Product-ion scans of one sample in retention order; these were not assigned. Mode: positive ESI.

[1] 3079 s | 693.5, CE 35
674.8 | 1.000
595.5 | 0.765
675.5 | 0.739
363.3 | 0.536
633.5 | 0.331
657.5 | 0.319
676.2 | 0.313
505.1 | 0.248
661.3 | 0.206
537.5 | 0.203
464.4 | 0.195
449.6 | 0.192
463.4 | 0.173
581.3 | 0.173
553.5 | 0.167
563.4 | 0.166
576.9 | 0.159
605.3 | 0.148
519.9 | 0.146
593.4 | 0.142
634.7 | 0.140
557.6 | 0.133
607.6 | 0.132
522.9 | 0.131
559.5 | 0.129
465.4 | 0.128
647.7 | 0.123
503.3 | 0.120
613.3 | 0.118
560.9 | 0.117
417.4 | 0.114
343.5 | 0.107
435.4 | 0.098
676.9 | 0.097
391.5 | 0.094
197.2 | 0.091

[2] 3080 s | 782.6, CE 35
722.4 | 1.000
723.6 | 0.556
520.4 | 0.159
598.5 | 0.147
599.5 | 0.108
721.2 | 0.103
478.4 | 0.067
502.6 | 0.065
666.5 | 0.060
585.7 | 0.052
764.7 | 0.051
765.7 | 0.048
475.4 | 0.048
511.5 | 0.047
597.4 | 0.044
415.5 | 0.043
753.0 | 0.042
760.0 | 0.039
577.2 | 0.038
670.4 | 0.038
507.4 | 0.036
694.2 | 0.036
453.3 | 0.036
402.7 | 0.031
719.7 | 0.030
766.8 | 0.030
703.6 | 0.028
605.8 | 0.027
305.4 | 0.027
524.5 | 0.023
294.1 | 0.023
737.5 | 0.023
551.3 | 0.022
681.9 | 0.021
462.5 | 0.021
735.5 | 0.020

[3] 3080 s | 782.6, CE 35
671.7 | 1.000
502.5 | 0.770
765.8 | 0.691
723.4 | 0.667
724.5 | 0.547
503.5 | 0.508
766.5 | 0.494
586.6 | 0.345
504.1 | 0.292
521.5 | 0.281
653.5 | 0.269
600.2 | 0.252
499.5 | 0.245
511.4 | 0.243
419.7 | 0.231
335.4 | 0.219
765.1 | 0.194
712.1 | 0.189
737.4 | 0.181
739.8 | 0.181
725.6 | 0.177
351.4 | 0.158
681.6 | 0.148
635.3 | 0.146
301.0 | 0.146
507.2 | 0.146
465.1 | 0.136
747.4 | 0.133
321.2 | 0.121
662.6 | 0.120
717.2 | 0.119
608.3 | 0.117
270.2 | 0.115
685.8 | 0.113
611.4 | 0.111
435.3 | 0.110

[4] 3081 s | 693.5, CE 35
675.5 | 1.000
595.6 | 0.756
363.5 | 0.345
674.6 | 0.293
465.5 | 0.244
437.4 | 0.233
619.3 | 0.203
647.2 | 0.192
633.5 | 0.189
594.8 | 0.149
562.9 | 0.141
578.5 | 0.137
461.1 | 0.129
563.6 | 0.126
581.6 | 0.124
477.6 | 0.116
489.4 | 0.114
676.6 | 0.113
345.5 | 0.109
409.4 | 0.107
535.5 | 0.103
573.7 | 0.097
447.4 | 0.095
593.9 | 0.088
588.5 | 0.087
449.5 | 0.087
362.9 | 0.087
677.8 | 0.082
605.2 | 0.082
577.6 | 0.082
415.6 | 0.080
391.4 | 0.077
255.0 | 0.073
471.5 | 0.073
519.4 | 0.073
432.6 | 0.072

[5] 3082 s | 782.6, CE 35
722.5 | 1.000
723.5 | 0.234
721.7 | 0.127
598.5 | 0.112
763.7 | 0.099
502.5 | 0.085
597.5 | 0.054
599.4 | 0.044
520.4 | 0.043
585.7 | 0.041
746.8 | 0.038
764.7 | 0.028
584.5 | 0.027
538.7 | 0.024
575.8 | 0.023
576.5 | 0.023
662.4 | 0.022
665.8 | 0.019
735.9 | 0.019
452.4 | 0.018
378.1 | 0.017
648.0 | 0.016
607.6 | 0.016
415.3 | 0.015
693.8 | 0.015
642.4 | 0.014
634.4 | 0.014
462.9 | 0.013
650.8 | 0.013
500.5 | 0.013
652.4 | 0.012
670.8 | 0.012
765.7 | 0.012
653.3 | 0.011
594.2 | 0.011
358.2 | 0.011

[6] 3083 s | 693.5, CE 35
675.5 | 1.000
595.6 | 0.545
363.5 | 0.287
633.5 | 0.216
674.5 | 0.171
519.5 | 0.142
657.7 | 0.120
521.4 | 0.114
561.7 | 0.113
465.5 | 0.108
415.3 | 0.104
325.3 | 0.095
573.6 | 0.090
577.5 | 0.089
619.4 | 0.087
241.2 | 0.086
505.1 | 0.084
463.4 | 0.083
618.8 | 0.081
437.5 | 0.079
292.1 | 0.074
345.3 | 0.074
563.6 | 0.073
371.4 | 0.073
407.3 | 0.071
533.3 | 0.071
419.4 | 0.067
673.6 | 0.067
347.6 | 0.066
522.5 | 0.066
475.6 | 0.065
578.5 | 0.064
457.1 | 0.064
547.6 | 0.063
549.6 | 0.063
385.4 | 0.062

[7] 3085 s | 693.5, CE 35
675.6 | 1.000
595.6 | 0.731
674.8 | 0.451
363.4 | 0.366
633.4 | 0.296
577.4 | 0.272
537.3 | 0.168
563.4 | 0.161
607.2 | 0.154
463.3 | 0.149
547.2 | 0.145
419.6 | 0.144
437.4 | 0.129
604.9 | 0.128
594.8 | 0.122
465.5 | 0.120
630.6 | 0.115
439.4 | 0.114
447.3 | 0.110
517.5 | 0.106
676.5 | 0.102
560.7 | 0.101
379.3 | 0.100
657.5 | 0.098
505.5 | 0.097
632.6 | 0.097
503.4 | 0.094
549.1 | 0.091
581.3 | 0.087
375.5 | 0.084
533.4 | 0.084
254.7 | 0.081
649.7 | 0.081
587.7 | 0.081
631.5 | 0.080
605.6 | 0.077

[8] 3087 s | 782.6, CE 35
765.6 | 1.000
502.6 | 0.974
671.5 | 0.864
723.3 | 0.856
520.6 | 0.516
724.5 | 0.513
683.2 | 0.482
600.7 | 0.452
655.6 | 0.381
586.7 | 0.348
685.7 | 0.318
695.6 | 0.304
423.3 | 0.278
667.3 | 0.268
521.5 | 0.264
699.0 | 0.263
725.4 | 0.245
561.4 | 0.232
498.2 | 0.215
740.0 | 0.214
653.7 | 0.202
405.8 | 0.201
401.0 | 0.201
510.5 | 0.194
738.0 | 0.188
508.0 | 0.188
501.3 | 0.170
737.0 | 0.167
341.0 | 0.166
721.9 | 0.151
373.3 | 0.151
403.6 | 0.150
732.0 | 0.147
361.4 | 0.146
335.6 | 0.145
476.9 | 0.144

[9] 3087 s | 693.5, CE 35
675.5 | 1.000
595.5 | 0.719
633.2 | 0.448
363.4 | 0.365
674.3 | 0.237
563.4 | 0.231
677.6 | 0.154
353.3 | 0.125
581.7 | 0.123
575.2 | 0.119
591.1 | 0.115
505.5 | 0.114
519.5 | 0.103
577.5 | 0.099
676.7 | 0.096
657.6 | 0.096
619.9 | 0.088
646.3 | 0.085
583.4 | 0.081
537.3 | 0.080
535.2 | 0.072
464.5 | 0.071
391.2 | 0.071
647.5 | 0.070
335.2 | 0.069
436.9 | 0.069
601.4 | 0.068
605.4 | 0.068
437.6 | 0.068
619.0 | 0.065
521.6 | 0.064
475.4 | 0.063
433.5 | 0.061
295.2 | 0.060
461.2 | 0.060
649.9 | 0.059

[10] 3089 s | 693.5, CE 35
675.6 | 1.000
595.6 | 0.612
674.6 | 0.523
363.2 | 0.393
633.6 | 0.281
461.4 | 0.235
605.5 | 0.206
519.6 | 0.202
365.4 | 0.193
594.9 | 0.182
423.3 | 0.173
619.3 | 0.162
505.3 | 0.150
589.9 | 0.144
581.5 | 0.137
647.3 | 0.132
657.4 | 0.127
547.4 | 0.119
475.4 | 0.107
441.4 | 0.106
591.8 | 0.106
579.0 | 0.106
321.1 | 0.101
405.5 | 0.098
613.6 | 0.097
381.3 | 0.095
646.6 | 0.095
635.6 | 0.094
351.3 | 0.093
576.7 | 0.089
449.3 | 0.088
464.4 | 0.088
677.5 | 0.087
393.4 | 0.086
658.7 | 0.080
413.4 | 0.078

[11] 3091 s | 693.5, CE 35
675.4 | 1.000
674.6 | 0.596
363.4 | 0.480
595.5 | 0.476
633.5 | 0.337
619.4 | 0.230
676.4 | 0.188
591.3 | 0.169
647.5 | 0.144
632.4 | 0.122
505.0 | 0.119
465.4 | 0.115
578.6 | 0.103
437.4 | 0.100
489.4 | 0.100
605.5 | 0.093
563.3 | 0.090
361.4 | 0.087
585.1 | 0.083
503.3 | 0.082
693.2 | 0.081
593.3 | 0.078
603.3 | 0.073
439.6 | 0.072
535.3 | 0.070
529.3 | 0.068
305.4 | 0.068
501.5 | 0.067
463.4 | 0.066
521.3 | 0.065
525.4 | 0.065
337.5 | 0.065
581.1 | 0.064
607.5 | 0.061
545.7 | 0.060
449.5 | 0.059

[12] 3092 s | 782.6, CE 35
765.8 | 1.000
671.5 | 0.432
521.4 | 0.411
611.7 | 0.354
765.2 | 0.351
520.5 | 0.291
725.8 | 0.286
724.6 | 0.260
586.8 | 0.223
739.5 | 0.205
577.3 | 0.177
481.3 | 0.166
723.8 | 0.145
308.4 | 0.142
653.6 | 0.141
721.8 | 0.136
627.5 | 0.134
757.0 | 0.131
689.8 | 0.124
502.4 | 0.122
451.4 | 0.122
755.6 | 0.121
337.3 | 0.118
283.0 | 0.116
503.3 | 0.114
709.7 | 0.113
323.4 | 0.110
425.7 | 0.105
581.5 | 0.104
537.4 | 0.103
747.5 | 0.102
441.5 | 0.100
361.5 | 0.099
654.7 | 0.099
381.4 | 0.099
444.3 | 0.099

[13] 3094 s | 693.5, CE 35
595.5 | 1.000
675.6 | 0.984
633.5 | 0.491
674.6 | 0.416
363.4 | 0.404
676.6 | 0.369
521.5 | 0.337
461.5 | 0.227
437.4 | 0.206
631.7 | 0.181
657.7 | 0.181
517.7 | 0.178
634.8 | 0.178
369.2 | 0.178
573.7 | 0.177
419.4 | 0.173
579.1 | 0.167
505.6 | 0.164
647.6 | 0.160
594.7 | 0.160
390.0 | 0.159
581.4 | 0.150
345.5 | 0.150
563.6 | 0.145
649.2 | 0.142
503.5 | 0.140
445.5 | 0.138
401.4 | 0.135
519.5 | 0.135
589.5 | 0.135
349.3 | 0.132
577.6 | 0.127
399.4 | 0.122
464.3 | 0.122
591.7 | 0.122
379.6 | 0.121

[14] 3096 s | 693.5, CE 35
675.6 | 1.000
674.9 | 0.970
595.5 | 0.730
363.4 | 0.418
633.7 | 0.329
437.3 | 0.241
573.3 | 0.241
463.7 | 0.184
465.5 | 0.183
361.4 | 0.154
461.4 | 0.147
591.5 | 0.137
676.6 | 0.117
581.3 | 0.115
657.8 | 0.110
622.7 | 0.106
559.5 | 0.106
661.7 | 0.105
577.5 | 0.104
631.6 | 0.104
677.3 | 0.102
421.6 | 0.102
605.3 | 0.101
521.4 | 0.101
381.1 | 0.100
239.0 | 0.100
293.3 | 0.098
647.4 | 0.098
449.3 | 0.097
517.4 | 0.094
520.6 | 0.093
364.2 | 0.093
547.2 | 0.091
435.4 | 0.088
540.2 | 0.087
659.6 | 0.087

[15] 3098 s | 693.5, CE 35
675.6 | 1.000
674.9 | 0.872
595.7 | 0.709
363.4 | 0.588
633.7 | 0.340
437.4 | 0.257
547.3 | 0.254
563.4 | 0.250
391.4 | 0.205
581.4 | 0.190
461.5 | 0.186
635.5 | 0.183
505.5 | 0.181
477.4 | 0.178
677.6 | 0.177
676.5 | 0.174
465.4 | 0.164
618.8 | 0.163
433.6 | 0.161
656.7 | 0.154
364.5 | 0.150
362.2 | 0.148
463.3 | 0.138
647.7 | 0.136
578.6 | 0.132
661.5 | 0.129
577.4 | 0.126
489.3 | 0.122
589.5 | 0.120
403.5 | 0.120
549.5 | 0.119
263.2 | 0.115
573.6 | 0.114
605.1 | 0.114
647.1 | 0.110
638.3 | 0.109

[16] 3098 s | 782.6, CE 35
765.5 | 1.000
724.5 | 0.693
503.5 | 0.398
739.8 | 0.375
521.5 | 0.373
527.5 | 0.345
573.6 | 0.318
681.3 | 0.303
461.5 | 0.287
766.5 | 0.279
669.6 | 0.260
671.4 | 0.248
723.2 | 0.230
557.7 | 0.229
679.2 | 0.211
667.5 | 0.209
520.8 | 0.195
611.6 | 0.186
502.3 | 0.184
579.4 | 0.177
319.5 | 0.175
625.5 | 0.175
653.5 | 0.175
725.8 | 0.173
505.4 | 0.172
737.9 | 0.170
457.2 | 0.170
295.4 | 0.163
747.6 | 0.157
683.3 | 0.151
359.4 | 0.150
545.5 | 0.150
537.7 | 0.150
709.4 | 0.147
317.5 | 0.145
383.2 | 0.142

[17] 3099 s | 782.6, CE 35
722.6 | 1.000
721.9 | 0.425
723.5 | 0.299
520.3 | 0.173
598.3 | 0.157
763.7 | 0.128
502.3 | 0.127
764.8 | 0.124
599.6 | 0.115
684.1 | 0.072
493.5 | 0.056
361.2 | 0.054
745.8 | 0.050
521.8 | 0.043
594.0 | 0.040
415.3 | 0.040
606.7 | 0.040
651.8 | 0.038
499.7 | 0.037
654.4 | 0.034
253.3 | 0.030
404.7 | 0.030
311.2 | 0.029
375.9 | 0.028
574.6 | 0.028
525.3 | 0.026
503.2 | 0.026
746.9 | 0.025
607.4 | 0.025
399.5 | 0.025
733.5 | 0.024
665.5 | 0.024
782.6 | 0.021
524.4 | 0.021
585.8 | 0.021
641.8 | 0.021

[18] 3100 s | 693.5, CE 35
675.7 | 1.000
674.7 | 0.998
595.7 | 0.854
363.4 | 0.422
563.3 | 0.396
633.7 | 0.367
647.1 | 0.341
619.7 | 0.297
461.4 | 0.211
463.5 | 0.205
603.1 | 0.191
633.0 | 0.189
673.7 | 0.171
561.4 | 0.156
519.5 | 0.155
403.5 | 0.145
365.1 | 0.140
577.6 | 0.133
657.5 | 0.130
546.7 | 0.126
676.7 | 0.125
533.1 | 0.125
505.5 | 0.123
579.6 | 0.114
573.0 | 0.114
631.7 | 0.111
391.4 | 0.108
475.4 | 0.108
663.3 | 0.106
517.6 | 0.104
661.3 | 0.104
578.8 | 0.100
677.7 | 0.098
605.7 | 0.097
362.5 | 0.090
565.7 | 0.090

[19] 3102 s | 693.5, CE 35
675.5 | 1.000
595.6 | 0.833
363.3 | 0.251
577.6 | 0.249
647.8 | 0.234
674.6 | 0.230
619.4 | 0.227
581.6 | 0.201
648.4 | 0.200
605.5 | 0.184
364.3 | 0.177
407.5 | 0.169
535.4 | 0.133
521.3 | 0.131
573.4 | 0.130
546.3 | 0.129
465.5 | 0.126
661.4 | 0.126
393.3 | 0.125
633.8 | 0.124
561.6 | 0.120
436.5 | 0.114
578.7 | 0.112
463.4 | 0.103
657.4 | 0.099
265.8 | 0.093
504.6 | 0.091
397.2 | 0.086
647.0 | 0.086
507.9 | 0.084
491.6 | 0.079
576.9 | 0.079
615.7 | 0.078
489.6 | 0.078
477.3 | 0.078
405.4 | 0.075

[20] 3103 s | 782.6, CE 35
671.6 | 1.000
765.7 | 0.976
503.4 | 0.273
502.4 | 0.270
521.5 | 0.269
723.7 | 0.258
600.5 | 0.257
709.7 | 0.251
737.4 | 0.246
724.5 | 0.245
667.7 | 0.221
653.7 | 0.212
686.0 | 0.184
739.5 | 0.179
764.9 | 0.175
611.6 | 0.166
564.3 | 0.155
452.4 | 0.135
501.1 | 0.133
495.4 | 0.131
504.6 | 0.126
657.7 | 0.120
481.3 | 0.117
435.4 | 0.116
471.5 | 0.114
695.5 | 0.113
293.4 | 0.107
751.3 | 0.105
635.4 | 0.103
383.3 | 0.103
433.8 | 0.099
520.0 | 0.097
484.8 | 0.097
637.4 | 0.094
522.8 | 0.090
748.0 | 0.083

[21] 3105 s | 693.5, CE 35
675.6 | 1.000
363.4 | 0.697
595.3 | 0.547
633.5 | 0.303
674.6 | 0.255
635.4 | 0.255
465.5 | 0.249
619.3 | 0.248
581.6 | 0.221
573.5 | 0.203
577.6 | 0.179
563.4 | 0.172
646.8 | 0.167
505.3 | 0.145
457.5 | 0.141
676.7 | 0.140
657.7 | 0.134
393.5 | 0.131
415.5 | 0.128
659.3 | 0.124
449.5 | 0.121
553.5 | 0.113
405.6 | 0.108
403.4 | 0.104
578.8 | 0.102
576.8 | 0.101
603.7 | 0.100
575.3 | 0.095
645.5 | 0.093
367.1 | 0.091
545.6 | 0.089
437.6 | 0.089
342.3 | 0.087
435.3 | 0.086
562.6 | 0.083
365.5 | 0.082

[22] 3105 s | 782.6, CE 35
765.2 | 1.000
765.8 | 0.801
671.6 | 0.598
723.5 | 0.580
724.6 | 0.449
503.6 | 0.387
502.4 | 0.354
481.5 | 0.253
738.7 | 0.226
611.6 | 0.201
415.2 | 0.195
667.7 | 0.152
695.5 | 0.148
737.4 | 0.143
651.4 | 0.139
709.1 | 0.133
725.8 | 0.131
669.7 | 0.129
664.7 | 0.121
513.4 | 0.118
721.5 | 0.113
577.1 | 0.111
653.9 | 0.110
697.7 | 0.109
396.2 | 0.109
766.6 | 0.109
367.3 | 0.103
653.2 | 0.099
533.3 | 0.097
623.4 | 0.096
431.4 | 0.096
493.3 | 0.095
333.5 | 0.092
553.0 | 0.092
698.4 | 0.087
523.4 | 0.087

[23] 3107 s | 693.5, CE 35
675.6 | 1.000
595.6 | 0.810
674.7 | 0.481
363.3 | 0.425
633.6 | 0.249
505.5 | 0.245
619.5 | 0.213
461.4 | 0.207
676.5 | 0.195
605.5 | 0.183
589.0 | 0.161
519.3 | 0.158
657.7 | 0.152
573.5 | 0.144
535.6 | 0.143
437.1 | 0.142
581.7 | 0.134
647.6 | 0.133
677.7 | 0.131
547.3 | 0.120
591.3 | 0.110
465.6 | 0.107
399.1 | 0.102
634.5 | 0.102
656.4 | 0.099
251.2 | 0.097
393.2 | 0.096
380.4 | 0.092
579.2 | 0.090
646.6 | 0.086
407.8 | 0.085
463.4 | 0.081
678.8 | 0.079
662.4 | 0.079
435.3 | 0.078
632.8 | 0.077

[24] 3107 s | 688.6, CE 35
590.6 | 1.000
670.7 | 0.673
653.4 | 0.627
641.7 | 0.459
671.5 | 0.265
669.5 | 0.263
643.7 | 0.179
431.3 | 0.161
642.8 | 0.145
359.4 | 0.141
631.4 | 0.136
573.6 | 0.134
673.4 | 0.130
524.3 | 0.129
626.3 | 0.095
630.4 | 0.093
453.3 | 0.092
485.3 | 0.091
657.8 | 0.091
518.6 | 0.091
263.0 | 0.090
545.6 | 0.087
527.8 | 0.087
369.3 | 0.084
466.5 | 0.084
486.2 | 0.083
556.0 | 0.080
542.4 | 0.080
277.5 | 0.078
660.6 | 0.078
627.9 | 0.072
629.1 | 0.067
645.0 | 0.067
646.3 | 0.066
439.3 | 0.066
600.1 | 0.065

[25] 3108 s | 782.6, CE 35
722.5 | 1.000
723.5 | 0.804
721.9 | 0.650
598.7 | 0.271
599.5 | 0.216
502.5 | 0.211
520.4 | 0.184
764.5 | 0.162
584.5 | 0.136
585.6 | 0.095
613.8 | 0.088
626.0 | 0.085
735.2 | 0.072
508.4 | 0.070
649.7 | 0.067
510.6 | 0.066
763.5 | 0.064
234.1 | 0.059
693.7 | 0.055
696.9 | 0.052
765.5 | 0.051
519.8 | 0.048
629.0 | 0.046
372.5 | 0.043
374.3 | 0.040
487.1 | 0.039
337.2 | 0.039
345.3 | 0.039
695.2 | 0.038
749.4 | 0.037
415.5 | 0.036
390.6 | 0.036
647.5 | 0.033
576.7 | 0.032
366.1 | 0.032
375.5 | 0.031

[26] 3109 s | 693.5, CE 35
675.5 | 1.000
595.6 | 0.505
674.7 | 0.329
633.5 | 0.259
363.4 | 0.234
519.3 | 0.170
465.4 | 0.161
647.8 | 0.137
676.5 | 0.111
577.6 | 0.106
632.5 | 0.100
437.6 | 0.099
547.0 | 0.098
563.3 | 0.083
487.5 | 0.081
649.5 | 0.081
461.5 | 0.079
362.3 | 0.079
290.9 | 0.078
251.6 | 0.070
605.1 | 0.070
569.6 | 0.069
503.5 | 0.069
646.2 | 0.068
291.6 | 0.068
657.1 | 0.067
237.2 | 0.066
493.4 | 0.065
354.9 | 0.064
397.7 | 0.063
531.4 | 0.062
551.6 | 0.062
482.4 | 0.059
657.8 | 0.059
533.9 | 0.056
505.5 | 0.054

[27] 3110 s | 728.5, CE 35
709.6 | 1.000
599.7 | 0.941
710.6 | 0.884
711.4 | 0.745
599.1 | 0.328
629.6 | 0.163
630.5 | 0.138
641.2 | 0.123
335.2 | 0.109
625.6 | 0.107
587.5 | 0.101
498.8 | 0.101
693.9 | 0.100
615.7 | 0.095
527.5 | 0.090
472.3 | 0.090
471.3 | 0.086
573.7 | 0.079
692.5 | 0.073
489.5 | 0.065
569.4 | 0.062
469.4 | 0.059
718.4 | 0.059
728.8 | 0.059
454.4 | 0.056
552.1 | 0.056
681.5 | 0.055
684.5 | 0.055
416.5 | 0.054
455.5 | 0.053
611.3 | 0.052
667.4 | 0.051
697.9 | 0.051
523.5 | 0.050
649.5 | 0.050
323.5 | 0.050

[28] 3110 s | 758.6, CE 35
645.7 | 1.000
647.8 | 0.497
741.7 | 0.361
739.6 | 0.345
646.7 | 0.304
740.8 | 0.276
723.4 | 0.246
496.3 | 0.185
602.0 | 0.168
519.5 | 0.165
627.2 | 0.164
738.4 | 0.160
641.3 | 0.155
600.5 | 0.147
476.2 | 0.146
503.6 | 0.146
599.5 | 0.134
657.4 | 0.127
533.4 | 0.126
721.2 | 0.126
511.6 | 0.120
585.7 | 0.114
670.5 | 0.112
653.1 | 0.110
659.5 | 0.103
429.5 | 0.103
477.3 | 0.102
654.9 | 0.096
437.5 | 0.095
475.4 | 0.093
705.4 | 0.090
711.5 | 0.087
454.6 | 0.084
574.7 | 0.082
426.4 | 0.082
699.4 | 0.082

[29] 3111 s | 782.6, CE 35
722.4 | 1.000
723.4 | 0.201
764.6 | 0.121
520.5 | 0.096
598.7 | 0.079
763.8 | 0.076
502.4 | 0.076
765.6 | 0.063
599.6 | 0.055
670.7 | 0.053
598.0 | 0.046
584.7 | 0.039
442.8 | 0.037
666.5 | 0.035
748.5 | 0.034
669.5 | 0.030
586.0 | 0.030
746.6 | 0.024
683.8 | 0.023
554.6 | 0.023
561.1 | 0.021
311.2 | 0.021
652.7 | 0.020
470.3 | 0.020
383.4 | 0.019
529.5 | 0.019
695.0 | 0.019
489.5 | 0.019
592.6 | 0.018
745.5 | 0.018
415.5 | 0.017
637.4 | 0.017
451.8 | 0.016
371.6 | 0.016
690.9 | 0.016
335.5 | 0.015

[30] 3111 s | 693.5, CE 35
675.6 | 1.000
595.5 | 0.681
363.3 | 0.400
674.7 | 0.362
619.4 | 0.227
581.8 | 0.177
656.4 | 0.166
676.4 | 0.162
633.3 | 0.152
633.9 | 0.148
661.3 | 0.144
605.6 | 0.141
464.4 | 0.131
593.4 | 0.130
577.6 | 0.128
657.9 | 0.124
503.6 | 0.118
369.4 | 0.117
505.5 | 0.116
521.0 | 0.112
479.5 | 0.106
603.0 | 0.104
465.4 | 0.100
647.2 | 0.100
407.0 | 0.097
449.6 | 0.096
305.3 | 0.089
421.2 | 0.086
385.5 | 0.082
438.1 | 0.080
659.6 | 0.077
475.4 | 0.077
646.6 | 0.077
393.4 | 0.076
534.3 | 0.076
573.6 | 0.076

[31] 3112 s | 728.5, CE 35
709.5 | 1.000
711.2 | 0.900
599.4 | 0.828
710.6 | 0.655
629.6 | 0.232
630.6 | 0.222
471.4 | 0.161
587.5 | 0.118
669.9 | 0.113
335.3 | 0.109
616.5 | 0.094
711.9 | 0.092
336.3 | 0.091
573.7 | 0.086
692.7 | 0.082
319.5 | 0.075
387.4 | 0.069
499.4 | 0.067
323.5 | 0.065
596.7 | 0.063
529.6 | 0.060
655.6 | 0.058
607.3 | 0.057
441.5 | 0.056
584.1 | 0.056
469.5 | 0.054
528.6 | 0.054
285.1 | 0.054
540.0 | 0.054
615.5 | 0.054
626.6 | 0.052
653.6 | 0.051
265.3 | 0.048
229.1 | 0.046
455.4 | 0.045
691.1 | 0.045

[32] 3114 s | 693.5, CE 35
675.6 | 1.000
595.6 | 0.649
674.7 | 0.585
363.3 | 0.249
519.6 | 0.191
633.6 | 0.175
647.3 | 0.157
632.8 | 0.156
437.3 | 0.150
635.5 | 0.132
573.6 | 0.130
657.9 | 0.127
607.5 | 0.121
581.6 | 0.120
449.4 | 0.118
603.8 | 0.115
619.6 | 0.115
535.2 | 0.105
577.8 | 0.105
517.2 | 0.100
307.0 | 0.096
676.4 | 0.095
415.5 | 0.095
464.5 | 0.092
618.7 | 0.091
459.4 | 0.090
578.8 | 0.089
461.5 | 0.088
477.4 | 0.088
545.5 | 0.086
479.5 | 0.086
491.3 | 0.082
387.2 | 0.081
357.6 | 0.079
563.5 | 0.079
574.8 | 0.078

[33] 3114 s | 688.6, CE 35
670.6 | 1.000
590.4 | 0.641
669.5 | 0.300
629.6 | 0.289
671.6 | 0.280
641.9 | 0.243
613.9 | 0.229
653.6 | 0.220
643.6 | 0.218
516.7 | 0.175
460.6 | 0.166
639.5 | 0.166
628.6 | 0.156
625.4 | 0.155
525.1 | 0.142
630.7 | 0.130
573.7 | 0.128
635.2 | 0.117
599.9 | 0.111
652.8 | 0.111
561.6 | 0.107
426.3 | 0.105
571.7 | 0.105
513.4 | 0.095
478.5 | 0.094
601.8 | 0.094
644.8 | 0.089
500.6 | 0.088
431.0 | 0.086
329.0 | 0.082
327.1 | 0.076
433.1 | 0.072
545.6 | 0.069
425.3 | 0.069
345.3 | 0.067
525.8 | 0.064

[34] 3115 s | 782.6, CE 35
722.4 | 1.000
723.5 | 0.319
502.4 | 0.286
520.5 | 0.178
764.1 | 0.156
598.6 | 0.144
721.5 | 0.127
764.9 | 0.120
484.4 | 0.073
669.7 | 0.066
765.7 | 0.062
738.3 | 0.059
500.5 | 0.054
683.0 | 0.053
508.4 | 0.052
647.6 | 0.050
383.7 | 0.047
569.0 | 0.045
670.7 | 0.041
752.9 | 0.041
499.6 | 0.040
478.3 | 0.040
584.6 | 0.039
597.8 | 0.038
666.6 | 0.038
612.0 | 0.038
609.3 | 0.037
493.4 | 0.037
397.5 | 0.036
753.8 | 0.035
559.4 | 0.035
519.5 | 0.035
676.3 | 0.035
592.6 | 0.033
622.7 | 0.032
415.2 | 0.032

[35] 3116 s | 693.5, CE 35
675.5 | 1.000
674.7 | 0.690
595.4 | 0.461
657.6 | 0.269
465.6 | 0.259
363.3 | 0.234
505.3 | 0.215
605.6 | 0.214
464.5 | 0.207
435.7 | 0.205
647.1 | 0.198
563.4 | 0.193
633.6 | 0.181
573.5 | 0.173
407.5 | 0.139
449.5 | 0.137
676.7 | 0.130
634.5 | 0.128
431.5 | 0.124
648.1 | 0.124
437.4 | 0.116
577.6 | 0.116
415.4 | 0.113
581.5 | 0.112
503.5 | 0.106
677.5 | 0.105
461.5 | 0.103
405.3 | 0.102
499.6 | 0.101
632.5 | 0.101
631.6 | 0.095
619.4 | 0.091
607.8 | 0.086
604.6 | 0.084
519.6 | 0.084
489.3 | 0.083

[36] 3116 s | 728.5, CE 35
709.6 | 1.000
599.5 | 0.845
710.7 | 0.766
711.4 | 0.477
629.6 | 0.267
639.8 | 0.242
630.7 | 0.123
471.4 | 0.109
570.7 | 0.103
612.4 | 0.096
613.4 | 0.087
692.7 | 0.085
669.7 | 0.082
587.4 | 0.076
616.5 | 0.074
582.3 | 0.074
667.9 | 0.068
629.0 | 0.066
455.2 | 0.063
588.5 | 0.059
636.1 | 0.059
693.8 | 0.057
652.7 | 0.056
573.0 | 0.055
585.7 | 0.054
641.6 | 0.053
581.4 | 0.051
565.4 | 0.051
699.0 | 0.050
489.2 | 0.049
466.1 | 0.048
454.4 | 0.048
447.2 | 0.048
418.3 | 0.048
265.3 | 0.047
502.6 | 0.047

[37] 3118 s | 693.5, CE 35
675.6 | 1.000
595.6 | 0.489
674.6 | 0.411
363.3 | 0.376
577.1 | 0.175
505.6 | 0.159
578.2 | 0.148
647.5 | 0.140
676.5 | 0.124
634.4 | 0.111
411.4 | 0.105
547.3 | 0.103
594.9 | 0.103
635.5 | 0.095
523.0 | 0.094
473.5 | 0.094
237.3 | 0.093
633.3 | 0.092
437.5 | 0.091
563.5 | 0.084
533.5 | 0.084
459.5 | 0.082
465.4 | 0.081
339.5 | 0.078
433.5 | 0.074
545.6 | 0.074
367.4 | 0.073
267.4 | 0.073
655.7 | 0.073
581.5 | 0.069
659.2 | 0.068
521.3 | 0.068
481.5 | 0.068
421.3 | 0.065
271.4 | 0.064
573.6 | 0.062

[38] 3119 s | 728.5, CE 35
710.8 | 1.000
599.4 | 0.880
709.5 | 0.728
711.4 | 0.334
629.5 | 0.184
616.6 | 0.177
470.9 | 0.142
630.6 | 0.120
670.5 | 0.098
615.6 | 0.086
681.4 | 0.085
570.4 | 0.077
625.5 | 0.069
320.6 | 0.069
710.1 | 0.061
587.8 | 0.060
543.6 | 0.059
483.2 | 0.058
514.7 | 0.056
669.6 | 0.055
639.7 | 0.054
628.5 | 0.052
489.3 | 0.052
684.8 | 0.048
667.6 | 0.048
655.5 | 0.047
503.4 | 0.047
485.3 | 0.046
596.5 | 0.045
704.9 | 0.044
455.3 | 0.040
601.6 | 0.040
527.5 | 0.040
611.6 | 0.039
490.5 | 0.039
262.3 | 0.039

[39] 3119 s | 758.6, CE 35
645.6 | 1.000
739.1 | 0.714
740.1 | 0.679
646.7 | 0.544
741.1 | 0.471
647.6 | 0.440
723.1 | 0.439
742.0 | 0.356
721.4 | 0.339
496.7 | 0.322
478.5 | 0.313
502.7 | 0.278
385.2 | 0.257
699.5 | 0.240
599.5 | 0.234
669.5 | 0.210
644.7 | 0.199
600.6 | 0.197
701.4 | 0.193
710.7 | 0.187
713.0 | 0.180
584.5 | 0.180
641.4 | 0.176
711.5 | 0.174
697.3 | 0.162
572.4 | 0.153
493.4 | 0.152
660.5 | 0.151
627.8 | 0.147
601.3 | 0.146
519.2 | 0.142
575.3 | 0.139
390.2 | 0.135
411.5 | 0.126
723.9 | 0.126
505.4 | 0.124

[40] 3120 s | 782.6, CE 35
722.5 | 1.000
502.4 | 0.383
723.4 | 0.343
763.7 | 0.235
520.4 | 0.170
415.4 | 0.155
670.7 | 0.146
721.6 | 0.145
599.8 | 0.120
598.3 | 0.120
737.3 | 0.086
765.0 | 0.067
764.3 | 0.066
666.4 | 0.065
524.3 | 0.062
705.8 | 0.062
719.8 | 0.059
395.6 | 0.054
583.6 | 0.049
699.9 | 0.049
510.5 | 0.048
664.5 | 0.047
697.9 | 0.047
607.7 | 0.047
430.2 | 0.044
767.7 | 0.044
333.3 | 0.044
691.5 | 0.041
669.5 | 0.039
708.5 | 0.039
612.6 | 0.039
624.6 | 0.039
684.9 | 0.038
327.7 | 0.035
585.0 | 0.035
765.7 | 0.035

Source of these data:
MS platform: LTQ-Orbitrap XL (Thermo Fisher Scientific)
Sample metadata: a blank or control run
Dataset: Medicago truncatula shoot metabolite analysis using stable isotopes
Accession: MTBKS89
